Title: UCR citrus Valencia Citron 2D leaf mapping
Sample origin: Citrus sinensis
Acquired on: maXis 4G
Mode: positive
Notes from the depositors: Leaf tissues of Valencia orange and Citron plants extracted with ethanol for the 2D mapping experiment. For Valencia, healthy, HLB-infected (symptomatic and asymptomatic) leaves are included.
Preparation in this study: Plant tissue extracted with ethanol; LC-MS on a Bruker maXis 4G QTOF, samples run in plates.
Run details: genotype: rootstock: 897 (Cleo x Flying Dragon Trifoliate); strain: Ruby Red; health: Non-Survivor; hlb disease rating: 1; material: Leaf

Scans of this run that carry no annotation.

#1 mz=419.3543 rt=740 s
- mz=80.946, relInt=62
- mz=99.049, relInt=57
- mz=125.062, relInt=77
- mz=153.055, relInt=615
- mz=154.012, relInt=55
- mz=154.056, relInt=196
- mz=266.888, relInt=57
- mz=371.821, relInt=73
- mz=389.705, relInt=62
- mz=419.352, relInt=1000

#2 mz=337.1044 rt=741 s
- mz=81.069, relInt=63
- mz=90.977, relInt=71
- mz=97.102, relInt=55
- mz=102.083, relInt=66
- mz=165.088, relInt=55
- mz=181.078, relInt=71
- mz=184.172, relInt=52
- mz=186.147, relInt=58
- mz=313.896, relInt=66
- mz=337.105, relInt=1000

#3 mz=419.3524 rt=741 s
- mz=125.059, relInt=86
- mz=141.054, relInt=162
- mz=153.056, relInt=688
- mz=154.059, relInt=119
- mz=198.155, relInt=110
- mz=241.941, relInt=83
- mz=242.873, relInt=73
- mz=278.145, relInt=83
- mz=285.808, relInt=86
- mz=419.354, relInt=1000

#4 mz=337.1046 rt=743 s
- mz=95.087, relInt=67
- mz=118.016, relInt=58
- mz=210.092, relInt=63
- mz=211.091, relInt=87
- mz=216.196, relInt=82
- mz=226.221, relInt=87
- mz=255.809, relInt=65
- mz=290.102, relInt=75
- mz=290.134, relInt=70
- mz=337.105, relInt=1000

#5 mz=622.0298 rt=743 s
- mz=185.958, relInt=53
- mz=190.900, relInt=95
- mz=249.043, relInt=61
- mz=287.935, relInt=55
- mz=413.972, relInt=95
- mz=539.997, relInt=74
- mz=604.454, relInt=57
- mz=619.492, relInt=151
- mz=620.481, relInt=65
- mz=622.031, relInt=1000

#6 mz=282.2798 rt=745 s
- mz=116.972, relInt=126
- mz=216.135, relInt=109
- mz=231.895, relInt=98
- mz=233.859, relInt=133
- mz=233.902, relInt=203
- mz=240.271, relInt=203
- mz=247.241, relInt=102
- mz=261.891, relInt=154
- mz=279.910, relInt=197
- mz=282.281, relInt=1000

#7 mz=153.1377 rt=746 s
- mz=110.066, relInt=87
- mz=111.019, relInt=240
- mz=116.970, relInt=87
- mz=124.083, relInt=99
- mz=125.080, relInt=68
- mz=126.092, relInt=65
- mz=134.982, relInt=122
- mz=135.056, relInt=129
- mz=153.137, relInt=1000

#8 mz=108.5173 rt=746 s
- mz=74.995, relInt=750
- mz=106.012, relInt=1000

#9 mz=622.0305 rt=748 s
- mz=177.164, relInt=83
- mz=284.819, relInt=101
- mz=331.954, relInt=99
- mz=333.181, relInt=66
- mz=404.901, relInt=62
- mz=413.979, relInt=60
- mz=540.008, relInt=76
- mz=585.454, relInt=78
- mz=606.483, relInt=76
- mz=622.022, relInt=1000

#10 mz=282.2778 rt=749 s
- mz=135.111, relInt=263
- mz=192.880, relInt=156
- mz=215.900, relInt=205
- mz=233.901, relInt=151
- mz=240.870, relInt=156
- mz=249.912, relInt=141
- mz=261.895, relInt=181
- mz=265.976, relInt=151
- mz=279.908, relInt=522
- mz=282.281, relInt=1000

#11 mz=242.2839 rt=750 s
- mz=115.964, relInt=161
- mz=159.078, relInt=92
- mz=179.977, relInt=88
- mz=181.023, relInt=119
- mz=198.961, relInt=88
- mz=202.106, relInt=73
- mz=227.907, relInt=111
- mz=228.878, relInt=84
- mz=231.878, relInt=84
- mz=242.286, relInt=1000

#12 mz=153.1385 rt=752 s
- mz=95.062, relInt=78
- mz=101.014, relInt=98
- mz=109.076, relInt=59
- mz=124.088, relInt=81
- mz=131.013, relInt=78
- mz=136.054, relInt=62
- mz=136.105, relInt=68
- mz=153.137, relInt=1000

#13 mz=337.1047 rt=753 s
- mz=80.991, relInt=41
- mz=140.033, relInt=38
- mz=164.874, relInt=34
- mz=168.868, relInt=38
- mz=190.905, relInt=38
- mz=296.323, relInt=36
- mz=315.895, relInt=74
- mz=335.157, relInt=43
- mz=335.259, relInt=47
- mz=337.104, relInt=1000

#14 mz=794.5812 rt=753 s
- mz=158.965, relInt=146
- mz=305.814, relInt=146
- mz=335.257, relInt=693
- mz=336.260, relInt=173
- mz=337.274, relInt=1000
- mz=519.291, relInt=288
- mz=597.491, relInt=266
- mz=598.476, relInt=146
- mz=615.492, relInt=805
- mz=616.504, relInt=192

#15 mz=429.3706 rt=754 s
- mz=90.974, relInt=71
- mz=149.097, relInt=131
- mz=163.112, relInt=121
- mz=165.093, relInt=479
- mz=166.096, relInt=124
- mz=175.111, relInt=65
- mz=177.126, relInt=62
- mz=179.108, relInt=60
- mz=191.112, relInt=61
- mz=429.371, relInt=1000

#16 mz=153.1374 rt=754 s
- mz=115.962, relInt=136
- mz=124.069, relInt=109
- mz=124.088, relInt=102
- mz=137.103, relInt=79
- mz=153.140, relInt=1000

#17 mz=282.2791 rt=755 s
- mz=85.102, relInt=156
- mz=220.852, relInt=181
- mz=222.110, relInt=176
- mz=224.260, relInt=156
- mz=233.901, relInt=296
- mz=240.276, relInt=241
- mz=251.906, relInt=171
- mz=261.897, relInt=332
- mz=279.901, relInt=307
- mz=282.281, relInt=1000

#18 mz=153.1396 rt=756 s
- mz=83.060, relInt=95
- mz=101.008, relInt=142
- mz=101.936, relInt=129
- mz=107.073, relInt=95
- mz=111.090, relInt=103
- mz=113.069, relInt=116
- mz=117.961, relInt=112
- mz=125.075, relInt=172
- mz=126.080, relInt=121
- mz=153.137, relInt=1000

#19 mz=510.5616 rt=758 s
- mz=154.011, relInt=71
- mz=206.941, relInt=65
- mz=226.961, relInt=45
- mz=254.278, relInt=89
- mz=258.277, relInt=49
- mz=314.305, relInt=43
- mz=488.281, relInt=54
- mz=492.548, relInt=47
- mz=508.550, relInt=133
- mz=510.561, relInt=1000

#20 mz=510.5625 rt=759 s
- mz=163.062, relInt=43
- mz=184.889, relInt=58
- mz=256.274, relInt=43
- mz=305.822, relInt=43
- mz=337.158, relInt=54
- mz=359.660, relInt=45
- mz=487.256, relInt=52
- mz=508.540, relInt=105
- mz=508.586, relInt=49
- mz=510.561, relInt=1000

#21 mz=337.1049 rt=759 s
- mz=181.192, relInt=32
- mz=198.220, relInt=32
- mz=210.877, relInt=37
- mz=263.244, relInt=32
- mz=294.112, relInt=34
- mz=295.117, relInt=32
- mz=321.171, relInt=35
- mz=335.139, relInt=47
- mz=335.169, relInt=44
- mz=337.105, relInt=1000

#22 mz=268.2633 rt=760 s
- mz=83.045, relInt=429
- mz=83.085, relInt=735
- mz=128.143, relInt=429
- mz=174.003, relInt=490
- mz=226.081, relInt=469
- mz=226.257, relInt=918
- mz=227.135, relInt=429
- mz=227.253, relInt=1000
- mz=230.015, relInt=429
- mz=232.144, relInt=469

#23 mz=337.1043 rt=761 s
- mz=162.907, relInt=45
- mz=164.058, relInt=63
- mz=170.148, relInt=45
- mz=258.867, relInt=47
- mz=282.265, relInt=45
- mz=298.192, relInt=88
- mz=303.315, relInt=61
- mz=322.322, relInt=65
- mz=335.261, relInt=49
- mz=337.105, relInt=1000

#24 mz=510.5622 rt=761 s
- mz=107.969, relInt=45
- mz=190.897, relInt=61
- mz=270.043, relInt=61
- mz=282.315, relInt=110
- mz=288.859, relInt=59
- mz=425.143, relInt=46
- mz=475.492, relInt=51
- mz=508.540, relInt=104
- mz=508.587, relInt=119
- mz=510.562, relInt=1000

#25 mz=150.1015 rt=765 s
- mz=93.042, relInt=136
- mz=132.078, relInt=54
- mz=133.076, relInt=54
- mz=136.101, relInt=147
- mz=150.101, relInt=1000

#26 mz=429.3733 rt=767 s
- mz=90.976, relInt=184
- mz=165.088, relInt=315
- mz=167.087, relInt=85
- mz=177.090, relInt=120
- mz=226.910, relInt=85
- mz=303.240, relInt=85
- mz=427.205, relInt=91
- mz=427.305, relInt=144
- mz=427.339, relInt=176
- mz=429.376, relInt=1000

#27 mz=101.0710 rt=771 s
- mz=98.007, relInt=220
- mz=101.071, relInt=1000

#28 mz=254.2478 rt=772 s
- mz=83.084, relInt=199
- mz=98.098, relInt=124
- mz=175.096, relInt=80
- mz=184.897, relInt=124
- mz=195.192, relInt=133
- mz=195.216, relInt=203
- mz=212.237, relInt=186
- mz=219.211, relInt=106
- mz=233.871, relInt=102
- mz=254.249, relInt=1000

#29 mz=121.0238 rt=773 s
- mz=77.084, relInt=941
- mz=78.940, relInt=676
- mz=80.931, relInt=764
- mz=83.048, relInt=735
- mz=109.015, relInt=882
- mz=110.016, relInt=1000

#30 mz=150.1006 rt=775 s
- mz=107.964, relInt=86
- mz=108.909, relInt=65
- mz=109.075, relInt=65
- mz=110.080, relInt=155
- mz=150.103, relInt=1000

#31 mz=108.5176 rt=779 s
- mz=97.007, relInt=1000
- mz=100.015, relInt=719
- mz=100.875, relInt=781
- mz=101.008, relInt=719

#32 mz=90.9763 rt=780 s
- mz=88.007, relInt=920
- mz=89.004, relInt=1000

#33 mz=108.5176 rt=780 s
- mz=87.999, relInt=659
- mz=97.001, relInt=682
- mz=97.951, relInt=455
- mz=98.951, relInt=477
- mz=106.015, relInt=1000

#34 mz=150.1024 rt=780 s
- mz=80.945, relInt=253
- mz=104.992, relInt=118
- mz=110.094, relInt=104
- mz=116.972, relInt=100
- mz=122.075, relInt=95
- mz=133.059, relInt=149
- mz=135.075, relInt=95
- mz=150.099, relInt=1000

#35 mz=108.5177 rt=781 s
- mz=98.950, relInt=1000

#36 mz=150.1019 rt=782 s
- mz=80.950, relInt=143
- mz=107.966, relInt=87
- mz=109.040, relInt=109
- mz=110.070, relInt=64
- mz=116.970, relInt=121
- mz=124.086, relInt=143
- mz=126.970, relInt=98
- mz=127.974, relInt=53
- mz=134.072, relInt=170
- mz=150.101, relInt=1000

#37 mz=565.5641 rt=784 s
- mz=184.891, relInt=111
- mz=281.292, relInt=78
- mz=282.278, relInt=900
- mz=283.283, relInt=119
- mz=299.304, relInt=177
- mz=309.326, relInt=104
- mz=310.311, relInt=1000
- mz=311.313, relInt=151
- mz=327.341, relInt=167
- mz=565.568, relInt=914

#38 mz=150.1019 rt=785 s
- mz=80.948, relInt=765
- mz=82.942, relInt=736
- mz=110.072, relInt=853
- mz=111.064, relInt=824
- mz=133.070, relInt=530
- mz=134.074, relInt=1000
- mz=147.988, relInt=765

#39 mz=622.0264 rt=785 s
- mz=282.303, relInt=44
- mz=284.809, relInt=108
- mz=289.945, relInt=56
- mz=313.161, relInt=48
- mz=412.693, relInt=48
- mz=477.989, relInt=79
- mz=540.012, relInt=101
- mz=541.009, relInt=45
- mz=619.430, relInt=49
- mz=622.027, relInt=1000

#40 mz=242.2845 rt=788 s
- mz=85.102, relInt=86
- mz=144.077, relInt=96
- mz=145.047, relInt=80
- mz=187.077, relInt=111
- mz=197.994, relInt=73
- mz=198.105, relInt=121
- mz=199.222, relInt=73
- mz=202.101, relInt=105
- mz=220.877, relInt=83
- mz=242.286, relInt=1000

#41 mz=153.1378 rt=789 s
- mz=86.094, relInt=41
- mz=105.044, relInt=31
- mz=111.049, relInt=31
- mz=111.068, relInt=48
- mz=112.077, relInt=31
- mz=124.086, relInt=34
- mz=125.068, relInt=32
- mz=136.931, relInt=38
- mz=153.137, relInt=1000

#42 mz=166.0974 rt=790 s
- mz=82.946, relInt=45
- mz=115.969, relInt=37
- mz=121.075, relInt=45
- mz=124.085, relInt=295
- mz=125.080, relInt=99
- mz=137.084, relInt=48
- mz=138.092, relInt=56
- mz=148.092, relInt=52
- mz=149.076, relInt=81
- mz=166.099, relInt=1000

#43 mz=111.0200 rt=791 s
- mz=79.000, relInt=113
- mz=79.995, relInt=54
- mz=88.004, relInt=327
- mz=89.003, relInt=57
- mz=97.010, relInt=1000
- mz=98.010, relInt=97
- mz=100.013, relInt=167
- mz=106.015, relInt=766
- mz=107.014, relInt=188
- mz=109.021, relInt=263

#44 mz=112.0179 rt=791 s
- mz=88.004, relInt=469
- mz=89.002, relInt=244
- mz=97.010, relInt=1000
- mz=98.008, relInt=681
- mz=100.016, relInt=176
- mz=101.011, relInt=122
- mz=106.015, relInt=896
- mz=107.011, relInt=559
- mz=109.019, relInt=514
- mz=110.017, relInt=127

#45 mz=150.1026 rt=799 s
- mz=80.948, relInt=85
- mz=94.067, relInt=81
- mz=109.050, relInt=68
- mz=110.083, relInt=78
- mz=120.980, relInt=62
- mz=133.076, relInt=147
- mz=135.079, relInt=46
- mz=136.090, relInt=72
- mz=141.067, relInt=62
- mz=150.100, relInt=1000

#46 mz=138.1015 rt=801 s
- mz=80.947, relInt=31
- mz=96.056, relInt=104
- mz=96.080, relInt=51
- mz=116.973, relInt=201
- mz=138.103, relInt=1000

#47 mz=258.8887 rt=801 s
- mz=90.974, relInt=1000
- mz=169.122, relInt=100
- mz=187.095, relInt=100
- mz=190.026, relInt=100
- mz=198.104, relInt=97
- mz=218.852, relInt=90
- mz=225.146, relInt=90
- mz=257.086, relInt=72
- mz=257.118, relInt=190
- mz=257.264, relInt=131

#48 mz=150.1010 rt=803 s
- mz=80.946, relInt=235
- mz=83.061, relInt=132
- mz=101.976, relInt=189
- mz=108.054, relInt=132
- mz=109.073, relInt=103
- mz=124.088, relInt=111
- mz=132.082, relInt=156
- mz=133.073, relInt=82
- mz=139.989, relInt=95
- mz=150.101, relInt=1000

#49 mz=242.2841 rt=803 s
- mz=100.041, relInt=73
- mz=113.061, relInt=71
- mz=133.978, relInt=81
- mz=143.084, relInt=68
- mz=151.986, relInt=84
- mz=160.078, relInt=71
- mz=179.975, relInt=63
- mz=180.918, relInt=79
- mz=215.093, relInt=76
- mz=242.286, relInt=1000

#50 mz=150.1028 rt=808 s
- mz=80.946, relInt=231
- mz=82.945, relInt=236
- mz=110.081, relInt=101
- mz=124.082, relInt=95
- mz=133.081, relInt=156
- mz=134.067, relInt=80
- mz=150.100, relInt=1000

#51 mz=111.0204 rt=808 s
- mz=78.994, relInt=65
- mz=83.997, relInt=81
- mz=88.005, relInt=339
- mz=97.010, relInt=1000
- mz=98.009, relInt=161
- mz=98.937, relInt=65
- mz=100.013, relInt=267
- mz=106.014, relInt=542
- mz=107.013, relInt=281
- mz=109.019, relInt=198

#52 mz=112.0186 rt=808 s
- mz=82.053, relInt=243
- mz=88.005, relInt=638
- mz=89.001, relInt=300
- mz=97.009, relInt=914
- mz=98.007, relInt=928
- mz=100.013, relInt=738
- mz=106.015, relInt=1000
- mz=107.014, relInt=838
- mz=109.018, relInt=653
- mz=110.017, relInt=343

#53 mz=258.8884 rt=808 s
- mz=90.976, relInt=1000
- mz=91.982, relInt=139
- mz=107.967, relInt=130
- mz=134.056, relInt=159
- mz=207.992, relInt=139
- mz=214.082, relInt=236
- mz=218.163, relInt=173
- mz=230.117, relInt=130
- mz=257.098, relInt=284
- mz=257.129, relInt=216

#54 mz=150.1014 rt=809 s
- mz=80.947, relInt=230
- mz=82.946, relInt=115
- mz=83.059, relInt=122
- mz=110.069, relInt=56
- mz=111.051, relInt=92
- mz=120.082, relInt=76
- mz=123.087, relInt=53
- mz=124.086, relInt=118
- mz=132.079, relInt=56
- mz=150.102, relInt=1000

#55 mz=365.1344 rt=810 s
- mz=140.908, relInt=85
- mz=158.941, relInt=108
- mz=158.966, relInt=254
- mz=177.075, relInt=76
- mz=184.893, relInt=99
- mz=198.919, relInt=79
- mz=226.949, relInt=99
- mz=228.915, relInt=76
- mz=254.023, relInt=76
- mz=365.136, relInt=1000

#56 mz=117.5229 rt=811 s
- mz=76.933, relInt=1000
- mz=114.955, relInt=652

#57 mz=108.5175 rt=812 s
- mz=100.008, relInt=763
- mz=106.013, relInt=1000

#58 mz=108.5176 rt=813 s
- mz=98.943, relInt=1000

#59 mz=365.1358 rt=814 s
- mz=80.951, relInt=120
- mz=90.976, relInt=269
- mz=158.855, relInt=99
- mz=158.964, relInt=488
- mz=184.887, relInt=102
- mz=226.950, relInt=543
- mz=252.876, relInt=105
- mz=298.874, relInt=89
- mz=363.201, relInt=133
- mz=365.131, relInt=1000

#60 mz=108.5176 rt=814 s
- mz=98.509, relInt=1000
- mz=100.510, relInt=629
- mz=108.519, relInt=743

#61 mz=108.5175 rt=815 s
- mz=80.942, relInt=1000

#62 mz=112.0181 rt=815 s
- mz=88.000, relInt=91
- mz=89.002, relInt=160
- mz=97.009, relInt=1000
- mz=98.008, relInt=271
- mz=100.015, relInt=277
- mz=106.016, relInt=812
- mz=107.012, relInt=180
- mz=108.983, relInt=97
- mz=109.019, relInt=448
- mz=110.016, relInt=126

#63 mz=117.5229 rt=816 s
- mz=98.965, relInt=1000

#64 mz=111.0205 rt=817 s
- mz=88.006, relInt=398
- mz=96.983, relInt=147
- mz=97.010, relInt=1000
- mz=98.008, relInt=293
- mz=100.012, relInt=139
- mz=100.127, relInt=96
- mz=106.014, relInt=865
- mz=107.013, relInt=332
- mz=109.017, relInt=85
- mz=111.021, relInt=124

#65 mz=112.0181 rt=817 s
- mz=78.999, relInt=184
- mz=88.004, relInt=369
- mz=89.000, relInt=328
- mz=97.010, relInt=1000
- mz=98.008, relInt=591
- mz=100.016, relInt=188
- mz=106.015, relInt=594
- mz=107.012, relInt=247
- mz=109.018, relInt=413
- mz=110.018, relInt=122

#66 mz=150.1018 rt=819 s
- mz=80.948, relInt=322
- mz=108.081, relInt=114
- mz=108.901, relInt=74
- mz=109.078, relInt=99
- mz=123.092, relInt=79
- mz=124.089, relInt=178
- mz=133.055, relInt=124
- mz=150.103, relInt=1000

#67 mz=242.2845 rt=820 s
- mz=107.965, relInt=275
- mz=116.058, relInt=61
- mz=117.835, relInt=100
- mz=164.084, relInt=78
- mz=188.083, relInt=61
- mz=197.113, relInt=58
- mz=223.178, relInt=78
- mz=226.081, relInt=56
- mz=228.891, relInt=75
- mz=242.282, relInt=1000

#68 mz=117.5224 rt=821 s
- mz=104.940, relInt=1000

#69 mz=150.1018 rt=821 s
- mz=80.948, relInt=126
- mz=82.942, relInt=105
- mz=92.047, relInt=88
- mz=109.073, relInt=88
- mz=120.988, relInt=105
- mz=122.074, relInt=101
- mz=124.073, relInt=147
- mz=132.065, relInt=134
- mz=133.076, relInt=252
- mz=150.100, relInt=1000

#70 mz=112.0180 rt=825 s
- mz=88.003, relInt=494
- mz=89.004, relInt=132
- mz=97.010, relInt=1000
- mz=98.007, relInt=719
- mz=100.013, relInt=294
- mz=101.007, relInt=162
- mz=106.014, relInt=204
- mz=107.015, relInt=434
- mz=109.017, relInt=255
- mz=110.012, relInt=179

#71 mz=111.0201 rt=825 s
- mz=78.998, relInt=163
- mz=79.997, relInt=80
- mz=88.004, relInt=444
- mz=88.961, relInt=120
- mz=97.009, relInt=1000
- mz=98.007, relInt=318
- mz=100.950, relInt=96
- mz=101.013, relInt=102
- mz=106.016, relInt=580
- mz=109.022, relInt=123

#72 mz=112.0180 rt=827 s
- mz=88.005, relInt=206
- mz=89.002, relInt=249
- mz=93.027, relInt=85
- mz=97.009, relInt=1000
- mz=98.005, relInt=241
- mz=98.997, relInt=98
- mz=100.017, relInt=93
- mz=106.015, relInt=722
- mz=107.013, relInt=333
- mz=109.021, relInt=185

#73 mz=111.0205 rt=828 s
- mz=78.999, relInt=114
- mz=83.061, relInt=110
- mz=88.003, relInt=686
- mz=89.000, relInt=122
- mz=97.008, relInt=1000
- mz=98.009, relInt=267
- mz=102.852, relInt=78
- mz=106.015, relInt=772
- mz=109.018, relInt=353
- mz=111.022, relInt=149

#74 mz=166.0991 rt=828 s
- mz=119.974, relInt=75
- mz=121.054, relInt=63
- mz=124.084, relInt=376
- mz=124.964, relInt=93
- mz=125.084, relInt=328
- mz=126.063, relInt=69
- mz=126.102, relInt=66
- mz=137.102, relInt=105
- mz=148.088, relInt=126
- mz=166.100, relInt=1000

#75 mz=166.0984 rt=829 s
- mz=80.943, relInt=46
- mz=83.058, relInt=91
- mz=106.069, relInt=40
- mz=109.077, relInt=48
- mz=112.083, relInt=38
- mz=124.081, relInt=50
- mz=125.086, relInt=81
- mz=148.087, relInt=44
- mz=149.068, relInt=38
- mz=166.099, relInt=1000

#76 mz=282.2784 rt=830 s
- mz=127.078, relInt=159
- mz=135.119, relInt=124
- mz=152.147, relInt=112
- mz=215.083, relInt=112
- mz=240.270, relInt=221
- mz=241.269, relInt=167
- mz=242.283, relInt=248
- mz=247.247, relInt=112
- mz=261.889, relInt=124
- mz=282.277, relInt=1000

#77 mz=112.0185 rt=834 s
- mz=79.000, relInt=391
- mz=88.005, relInt=1000
- mz=89.001, relInt=782
- mz=92.982, relInt=167
- mz=96.081, relInt=250
- mz=97.009, relInt=558
- mz=98.006, relInt=859
- mz=106.016, relInt=635
- mz=107.015, relInt=417
- mz=112.017, relInt=218

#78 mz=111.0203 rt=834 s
- mz=88.004, relInt=477
- mz=91.001, relInt=227
- mz=97.005, relInt=324
- mz=98.007, relInt=920
- mz=100.950, relInt=125
- mz=106.015, relInt=1000
- mz=109.020, relInt=199
- mz=111.021, relInt=165

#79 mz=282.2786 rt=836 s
- mz=80.949, relInt=148
- mz=85.102, relInt=195
- mz=90.975, relInt=248
- mz=160.091, relInt=176
- mz=233.894, relInt=238
- mz=240.268, relInt=643
- mz=242.300, relInt=167
- mz=256.893, relInt=181
- mz=261.896, relInt=190
- mz=282.277, relInt=1000

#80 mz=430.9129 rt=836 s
- mz=90.976, relInt=208
- mz=118.970, relInt=71
- mz=158.965, relInt=168
- mz=184.884, relInt=126
- mz=193.107, relInt=68
- mz=226.951, relInt=1000
- mz=252.877, relInt=86
- mz=362.931, relInt=97
- mz=388.008, relInt=68
- mz=429.282, relInt=104

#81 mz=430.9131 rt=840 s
- mz=90.977, relInt=595
- mz=101.075, relInt=115
- mz=158.963, relInt=267
- mz=184.887, relInt=112
- mz=226.951, relInt=1000
- mz=294.950, relInt=88
- mz=338.888, relInt=95
- mz=428.261, relInt=91
- mz=428.312, relInt=108
- mz=428.714, relInt=155

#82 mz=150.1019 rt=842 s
- mz=80.952, relInt=153
- mz=82.946, relInt=62
- mz=110.071, relInt=109
- mz=110.089, relInt=124
- mz=133.078, relInt=76
- mz=136.098, relInt=73
- mz=150.101, relInt=1000

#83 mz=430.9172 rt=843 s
- mz=90.976, relInt=110
- mz=108.991, relInt=54
- mz=158.966, relInt=382
- mz=226.951, relInt=1000
- mz=240.234, relInt=66
- mz=252.872, relInt=60
- mz=294.940, relInt=98
- mz=390.885, relInt=60
- mz=429.172, relInt=81
- mz=429.290, relInt=118

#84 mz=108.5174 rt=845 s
- mz=79.001, relInt=1000
- mz=80.941, relInt=917

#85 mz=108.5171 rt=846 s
- mz=98.950, relInt=1000

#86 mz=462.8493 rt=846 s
- mz=90.977, relInt=347
- mz=106.965, relInt=74
- mz=158.962, relInt=281
- mz=202.172, relInt=76
- mz=226.951, relInt=1000
- mz=294.941, relInt=81
- mz=296.869, relInt=76
- mz=308.898, relInt=94
- mz=392.333, relInt=76
- mz=395.248, relInt=103

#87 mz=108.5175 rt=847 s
- mz=80.939, relInt=421
- mz=98.952, relInt=1000
- mz=106.016, relInt=921

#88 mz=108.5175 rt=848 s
- mz=80.935, relInt=875
- mz=83.048, relInt=1000
- mz=88.003, relInt=906

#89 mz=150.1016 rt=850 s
- mz=80.948, relInt=61
- mz=82.944, relInt=49
- mz=110.072, relInt=43
- mz=124.128, relInt=39
- mz=133.085, relInt=41
- mz=150.102, relInt=1000

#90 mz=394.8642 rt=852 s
- mz=90.975, relInt=585
- mz=158.965, relInt=788
- mz=175.034, relInt=87
- mz=190.971, relInt=119
- mz=226.952, relInt=1000
- mz=253.107, relInt=90
- mz=255.009, relInt=109
- mz=379.310, relInt=116
- mz=393.019, relInt=109
- mz=393.298, relInt=273

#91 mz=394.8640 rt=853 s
- mz=90.976, relInt=1000
- mz=95.085, relInt=96
- mz=158.965, relInt=492
- mz=162.053, relInt=116
- mz=226.952, relInt=749
- mz=227.956, relInt=87
- mz=258.176, relInt=107
- mz=337.104, relInt=107
- mz=393.209, relInt=203
- mz=393.295, relInt=295

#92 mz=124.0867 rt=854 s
- mz=123.092, relInt=107
- mz=123.963, relInt=48
- mz=124.035, relInt=11
- mz=124.087, relInt=1000

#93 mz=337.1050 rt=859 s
- mz=80.947, relInt=87
- mz=90.978, relInt=58
- mz=97.098, relInt=46
- mz=157.143, relInt=54
- mz=184.891, relInt=43
- mz=254.985, relInt=44
- mz=317.053, relInt=54
- mz=319.009, relInt=49
- mz=333.661, relInt=44
- mz=337.104, relInt=1000

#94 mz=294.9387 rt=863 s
- mz=80.947, relInt=107
- mz=85.098, relInt=82
- mz=90.977, relInt=295
- mz=108.992, relInt=84
- mz=152.160, relInt=82
- mz=158.964, relInt=576
- mz=226.896, relInt=97
- mz=226.952, relInt=1000
- mz=254.285, relInt=166
- mz=293.301, relInt=79

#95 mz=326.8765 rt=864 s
- mz=90.977, relInt=1000
- mz=151.088, relInt=84
- mz=158.964, relInt=641
- mz=159.968, relInt=96
- mz=190.104, relInt=75
- mz=217.931, relInt=87
- mz=254.219, relInt=125
- mz=286.307, relInt=99
- mz=298.146, relInt=87
- mz=325.336, relInt=116

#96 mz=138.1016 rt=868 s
- mz=80.946, relInt=40
- mz=83.058, relInt=40
- mz=91.049, relInt=32
- mz=109.066, relInt=37
- mz=110.078, relInt=45
- mz=111.092, relInt=40
- mz=118.969, relInt=42
- mz=123.077, relInt=48
- mz=136.079, relInt=35
- mz=138.102, relInt=1000

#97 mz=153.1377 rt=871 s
- mz=94.067, relInt=16
- mz=109.077, relInt=24
- mz=111.086, relInt=17
- mz=112.066, relInt=22
- mz=113.083, relInt=21
- mz=114.052, relInt=18
- mz=124.088, relInt=31
- mz=129.930, relInt=31
- mz=136.085, relInt=31
- mz=153.138, relInt=1000

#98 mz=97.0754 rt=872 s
- mz=86.508, relInt=54
- mz=88.003, relInt=109
- mz=97.076, relInt=1000

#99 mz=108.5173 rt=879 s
- mz=87.003, relInt=373
- mz=88.003, relInt=265
- mz=96.009, relInt=902
- mz=97.009, relInt=774
- mz=97.913, relInt=137
- mz=97.957, relInt=103
- mz=98.012, relInt=1000
- mz=106.014, relInt=245

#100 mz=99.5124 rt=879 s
- mz=74.938, relInt=63
- mz=78.002, relInt=34
- mz=78.998, relInt=61
- mz=88.004, relInt=451
- mz=89.002, relInt=89
- mz=92.004, relInt=39
- mz=92.942, relInt=27
- mz=97.010, relInt=1000
- mz=97.081, relInt=34
- mz=98.006, relInt=127
